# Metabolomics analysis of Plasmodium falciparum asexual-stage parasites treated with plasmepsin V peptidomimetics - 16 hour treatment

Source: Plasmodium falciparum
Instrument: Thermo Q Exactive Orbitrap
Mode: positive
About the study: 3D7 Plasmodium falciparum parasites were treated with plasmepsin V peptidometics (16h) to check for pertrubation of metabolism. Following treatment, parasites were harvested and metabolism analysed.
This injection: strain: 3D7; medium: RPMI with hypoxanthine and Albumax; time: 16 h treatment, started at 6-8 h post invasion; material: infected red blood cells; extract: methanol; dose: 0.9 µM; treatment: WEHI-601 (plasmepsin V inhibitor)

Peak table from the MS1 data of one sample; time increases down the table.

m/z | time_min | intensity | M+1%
162.929 | 27.19 | 1.9e5 | -
320.879 | 27.19 | 4.0e4 | -
137.984 | 27.19 | 4.0e4 | -
302.868 | 27.21 | 7.0e4 | -
386.851 | 27.22 | 3.9e4 | -
368.840 | 27.24 | 5.0e4 | -
202.921 | 27.26 | 2.2e5 | -
434.812 | 27.26 | 6.7e4 | -
474.804 | 27.26 | 6.0e4 | -
268.893 | 27.28 | 2.4e5 | 2
374.857 | 27.28 | 1.4e5 | -
308.885 | 27.28 | 1.4e5 | -
352.875 | 27.28 | 6.5e4 | -
175.119 | 27.28 | 5.9e4 | -
580.767 | 27.28 | 4.0e4 | -
540.777 | 27.28 | 3.9e4 | -
334.864 | 27.31 | 6.8e4 | -
440.829 | 27.31 | 6.6e4 | -
96.957 | 27.31 | 4.1e4 | -
387.846 | 27.31 | 3.6e4 | -
414.849 | 27.33 | 6.3e4 | -
337.873 | 27.33 | 4.4e4 | -
396.865 | 27.33 | 3.7e4 | -
546.793 | 27.34 | 6.4e4 | -
480.820 | 27.34 | 4.7e4 | -
274.934 | 27.34 | 3.7e4 | -
586.783 | 27.36 | 4.3e4 | -
418.846 | 27.36 | 3.7e4 | -
312.217 | 27.43 | 6.9e4 | -
183.065 | 27.45 | 9.4e4 | -
165.054 | 27.45 | 7.7e4 | -
203.107 | 27.45 | 4.7e4 | -
159.117 | 27.45 | 3.8e4 | -
268.154 | 27.45 | 3.7e4 | -
374.061 | 27.46 | 5.5e4 | -
295.190 | 27.46 | 3.7e4 | -
412.796 | 27.48 | 7.5e4 | -
277.179 | 27.48 | 7.3e4 | -
351.585 | 27.48 | 6.7e4 | -
262.237 | 27.48 | 5.2e4 | -
